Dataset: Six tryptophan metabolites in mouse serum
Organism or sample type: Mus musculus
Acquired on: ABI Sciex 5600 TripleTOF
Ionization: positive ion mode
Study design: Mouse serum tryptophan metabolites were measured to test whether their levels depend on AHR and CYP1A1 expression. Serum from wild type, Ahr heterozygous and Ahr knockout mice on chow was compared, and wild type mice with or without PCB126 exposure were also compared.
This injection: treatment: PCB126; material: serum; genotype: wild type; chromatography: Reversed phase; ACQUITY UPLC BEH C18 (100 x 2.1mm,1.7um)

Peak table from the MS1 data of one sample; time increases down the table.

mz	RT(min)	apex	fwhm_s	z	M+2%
354.2483	10.10	1.7e2	12	-	-
389.2519	10.14	1.7e3	19	1	-
367.2700	10.14	7.4e2	21	-	-
251.1260	10.14	6.5e2	12	-	-
409.2799	10.14	5.0e2	43	-	-
372.0995	10.14	4.3e2	21	-	-
371.2041	10.14	4.1e2	24	-	-
351.2410	10.14	3.4e2	24	-	-
517.2998	10.14	3.3e2	24	-	-
251.1849	10.14	3.2e2	31	-	-
316.1799	10.14	2.9e2	12	-	-
124.0867	10.14	2.8e2	52	-	-
583.4056	10.14	2.7e2	40	-	-
415.2340	10.14	2.6e2	24	-	-
186.2222	10.14	2.3e2	40	-	-
274.1728	10.14	2.2e2	24	-	-
321.1293	10.14	1.8e2	14	-	-
470.3321	10.14	1.6e2	12	-	-
308.0909	10.14	1.3e2	21	-	-
122.0961	10.18	5.5e2	171	-	-
186.9567	10.18	4.9e2	43	-	-
403.2313	10.18	3.4e2	24	-	-
299.1110	10.18	3.3e2	12	-	-
373.1837	10.18	2.5e2	12	-	-
528.3742	10.18	1.8e2	57	-	-
191.1282	10.22	1.6e3	10	-	-
639.3897	10.22	3.3e2	14	-	-
365.1950	10.22	1.8e2	12	-	-
432.2659	10.26	2.9e2	29	-	-
156.9661	10.26	2.3e2	43	-	-
311.1857	10.26	1.9e2	14	-	-
972.0383	10.30	1.9e3	10	3	-
971.9233	10.30	1.3e3	10	-	-
845.4310	10.34	2.0e3	7	-	-
932.2728	10.34	1.8e3	12	2	-
972.5921	10.34	1.7e3	10	-	-
935.5621	10.34	1.4e3	7	-	-
775.7304	10.34	1.2e3	7	-	-
932.8722	10.34	1.2e3	7	-	-
935.6665	10.34	1.2e3	7	2	-
932.9720	10.34	1.2e3	7	-	-
847.7026	10.34	1.2e3	7	-	-
425.1687	10.34	1.1e3	19	-	-
847.6116	10.34	9.2e2	14	-	-
931.6754	10.34	9.1e2	14	2	-
847.5234	10.34	9.1e2	14	-	-
934.4707	10.34	7.9e2	7	-	-
946.5750	10.34	7.8e2	7	-	-
715.8289	10.34	6.3e2	7	-	-
934.8703	10.34	6.0e2	7	-	-
344.1548	10.34	5.1e2	14	-	-
933.3695	10.34	5.1e2	14	-	-
935.2653	10.34	5.0e2	10	-	-
850.6997	10.34	3.5e2	10	-	-
950.0240	10.38	4.8e2	10	-	-
126.9653	10.38	3.8e2	45	-	-
151.0751	10.38	3.3e2	7	-	-
281.1740	10.38	2.4e2	33	-	-
279.1798	10.38	1.8e2	21	-	-
383.2046	10.42	8.9e2	14	-	-
429.2425	10.42	1.6e2	33	-	-
367.2690	10.46	3.8e2	12	-	-
241.8842	10.46	1.8e2	97	-	-
208.9434	10.46	1.6e2	10	-	-
257.1361	10.49	9.0e2	50	-	-
976.1253	10.49	3.0e2	29	-	-
395.2627	10.49	2.7e2	12	-	-
483.3534	10.49	2.6e2	10	-	-
387.1980	10.49	2.2e2	26	-	-
361.1876	10.53	8.1e2	21	-	-
275.1263	10.53	7.3e2	7	-	-
988.7101	10.61	1.9e3	12	-	-
988.8148	10.61	1.8e3	14	-	-
875.4305	10.61	1.6e3	7	2	-
875.1339	10.61	1.1e3	14	-	-
982.1291	10.61	7.2e2	17	3	-
984.5818	10.61	7.2e2	12	-	-
982.2393	10.61	6.6e2	12	3	-
971.9221	10.65	2.1e3	14	3	-
873.1335	10.65	2.1e3	12	-	-
973.8109	10.65	1.9e3	17	-	-
973.9221	10.65	1.6e3	17	-	-
975.9158	10.65	1.6e3	14	3	-
978.5783	10.65	1.4e3	14	3	-
978.6899	10.65	1.3e3	10	-	-
935.6855	10.65	1.3e3	14	-	-
875.3327	10.65	1.3e3	19	-	-
877.7301	10.65	1.2e3	12	-	-
877.9334	10.65	1.2e3	10	-	-
979.0222	10.65	1.2e3	14	3	-
935.5761	10.65	1.2e3	14	-	-
982.6902	10.65	1.1e3	14	-	-
980.2474	10.65	1.1e3	17	3	-
981.4687	10.65	1.1e3	14	1	51
877.3274	10.65	1.0e3	19	1	80
876.1362	10.65	1.0e3	10	-	-
878.1297	10.65	1.0e3	14	-	-
979.8044	10.65	1.0e3	17	3	-
828.4119	10.65	9.5e2	12	-	-
879.1246	10.65	9.4e2	12	-	-
960.8103	10.65	8.5e2	10	-	-
794.3954	10.65	8.5e2	14	-	-
980.3547	10.65	8.2e2	19	3	-
981.5783	10.65	8.0e2	19	-	-
984.0286	10.65	7.7e2	14	-	-
986.1324	10.65	7.4e2	7	-	-
962.4721	10.65	6.8e2	10	-	-
986.0290	10.65	6.7e2	14	-	-
794.4843	10.65	6.3e2	14	-	-
984.4737	10.65	5.9e2	10	-	-
985.1324	10.65	5.9e2	17	-	-
989.7978	10.65	3.9e2	14	-	-
993.1373	10.65	3.2e2	21	-	-
319.1612	10.69	1.6e3	10	-	-
966.4814	10.69	1.2e3	17	-	-
236.1628	10.69	9.9e2	14	-	-
993.0291	10.69	5.2e2	19	-	-
214.1805	10.69	3.9e2	10	-	-
969.5066	10.69	3.4e2	19	-	-
966.2485	10.73	7.9e2	14	3	-
985.5726	10.73	3.8e2	24	3	-
985.6815	10.73	3.1e2	17	-	-
986.4802	10.77	1.8e3	14	-	-
874.1312	10.77	1.6e3	17	-	-
874.2304	10.77	1.4e3	14	-	-
986.6995	10.77	1.3e3	7	-	-
986.8146	10.77	1.1e3	12	-	-
877.1236	10.77	1.0e3	17	-	-
986.2524	10.77	7.5e2	19	-	-
979.9137	10.77	7.2e2	17	1	-
977.0196	10.77	5.9e2	12	3	-
969.7997	10.77	5.5e2	14	-	-
973.4749	10.81	2.1e3	10	-	-
974.2451	10.81	2.0e3	10	-	-
966.7020	10.81	1.6e3	7	-	-
974.1394	10.81	1.6e3	24	3	-
971.7016	10.81	1.2e3	17	-	-
877.2261	10.81	1.0e3	17	-	-
877.0266	10.81	9.6e2	14	-	-
876.3307	10.81	6.4e2	14	-	-
426.2350	10.81	5.9e2	17	-	-
383.2057	10.89	1.5e3	17	-	-
275.1867	10.89	1.2e3	10	-	-
72.9368	10.89	2.3e2	10	-	-
293.1970	10.93	4.0e2	29	-	-
265.1426	10.93	3.3e2	19	-	-
84.9940	10.93	1.8e2	33	-	-
126.9643	10.97	3.8e2	26	-	-
327.1796	10.97	2.2e2	10	-	-
125.9855	10.97	2.0e2	31	-	-
61.0394	10.97	1.8e2	10	-	-
55.0103	11.01	2.1e2	10	-	-
991.1509	11.05	3.8e2	24	-	-
979.1182	11.05	3.3e2	14	-	-
987.0299	11.09	1.8e3	12	-	-
257.1752	11.09	1.7e3	24	-	-
984.1460	11.09	1.5e3	7	-	-
987.9143	11.09	1.4e3	10	3	-
987.8009	11.09	1.3e3	10	3	-
884.0317	11.09	1.2e3	7	-	-
986.3627	11.09	1.0e3	12	-	-
989.4743	11.09	1.0e3	12	-	-
417.2452	11.09	8.9e2	19	-	-
983.5875	11.09	8.0e2	10	3	-
985.0330	11.09	7.9e2	14	-	-
989.0285	11.09	7.7e2	7	-	-
987.6937	11.09	7.5e2	17	-	-
990.3552	11.09	6.8e2	10	3	-
991.4690	11.09	6.2e2	10	-	-
985.9217	11.09	6.1e2	10	3	-
990.8024	11.09	6.0e2	12	-	-
325.1616	11.09	5.8e2	12	-	-
979.0445	11.09	5.1e2	14	-	-
970.3669	11.09	4.9e2	12	-	-
985.8059	11.09	4.5e2	10	3	-
261.1109	11.09	3.9e2	17	-	-
470.3339	11.09	3.3e2	33	-	-
307.1911	11.09	3.2e2	17	-	-
503.3223	11.09	3.1e2	24	-	-
382.2783	11.09	3.0e2	21	-	-
244.1912	11.09	2.9e2	33	-	-
512.3458	11.09	2.7e2	55	-	-
81.9371	11.09	2.3e2	31	-	-
401.2181	11.13	9.6e2	10	-	-
325.0969	11.13	9.0e2	12	-	-
357.1898	11.13	7.3e2	36	-	-
326.1044	11.13	4.8e2	14	-	-
295.1538	11.13	3.3e2	26	-	-
115.9641	11.13	3.3e2	24	-	-
371.2047	11.13	2.9e2	14	-	-
373.1842	11.13	2.6e2	26	-	-
89.9394	11.13	2.6e2	90	-	-
445.2784	11.13	2.2e2	26	-	-
253.1422	11.17	1.2e3	19	-	-
313.1624	11.17	6.7e2	17	-	-
661.1522	11.17	3.8e2	14	-	-
55.9340	11.17	3.0e2	88	-	-
483.3515	11.17	2.8e2	19	-	-
332.2111	11.17	2.6e2	29	-	-
277.1423	11.21	1.2e3	19	-	-
